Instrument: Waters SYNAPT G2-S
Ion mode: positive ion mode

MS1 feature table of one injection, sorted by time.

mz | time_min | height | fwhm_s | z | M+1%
235.164 | 17.73 | 2.4e2 | 1 | - | -
171.148 | 17.73 | 3.6e2 | 6 | - | -
531.398 | 17.74 | 3.4e2 | 2 | - | -
100.956 | 17.74 | 4.1e2 | 2 | - | -
149.024 | 17.74 | 2.3e2 | 2 | - | -
607.339 | 17.75 | 2.8e2 | 2 | - | -
125.985 | 17.75 | 2.8e2 | 5 | - | -
115.956 | 17.75 | 2.5e2 | 1 | - | -
179.062 | 17.75 | 2.3e2 | 3 | - | -
621.327 | 17.76 | 3.2e2 | 1 | - | -
133.929 | 17.77 | 4.1e2 | 3 | - | -
113.963 | 17.77 | 2.4e2 | 3 | - | -
341.088 | 17.78 | 3.3e2 | 4 | - | -
269.096 | 17.78 | 2.3e2 | 1 | - | -
133.062 | 17.79 | 2.5e2 | 1 | - | -
332.960 | 17.79 | 4.4e2 | 1 | - | -
137.987 | 17.80 | 2.7e2 | 2 | - | -
722.494 | 17.80 | 2.5e2 | 2 | - | -
194.116 | 17.81 | 3.1e2 | 1 | - | -
137.987 | 17.83 | 2.5e2 | 1 | - | -
287.236 | 17.83 | 2.8e2 | 1 | - | -
598.329 | 17.84 | 4.1e2 | 5 | - | -
499.349 | 17.84 | 2.3e2 | 4 | - | -
598.325 | 17.85 | 3.3e2 | 4 | - | -
428.367 | 17.89 | 3.3e2 | 3 | - | -
161.132 | 17.91 | 2.3e2 | 2 | - | -
323.080 | 17.91 | 2.3e2 | 2 | - | -
360.358 | 17.91 | 4.3e2 | 2 | - | -
328.226 | 17.92 | 3.8e2 | 2 | - | -
621.326 | 17.92 | 2.8e2 | 1 | - | -
582.315 | 17.93 | 2.4e2 | 3 | - | -
131.929 | 17.93 | 2.3e2 | 1 | - | -
607.343 | 17.93 | 3.1e2 | 3 | - | -
401.376 | 17.93 | 2.9e2 | 3 | - | -
634.445 | 17.93 | 2.1e2 | 3 | - | -
141.982 | 17.94 | 3.0e2 | 4 | - | -
279.090 | 17.94 | 4.1e2 | 3 | 1 | 26
602.299 | 17.94 | 2.8e2 | 9 | - | -
618.269 | 17.94 | 2.2e2 | 2 | - | -
305.243 | 17.95 | 3.3e2 | 1 | - | -
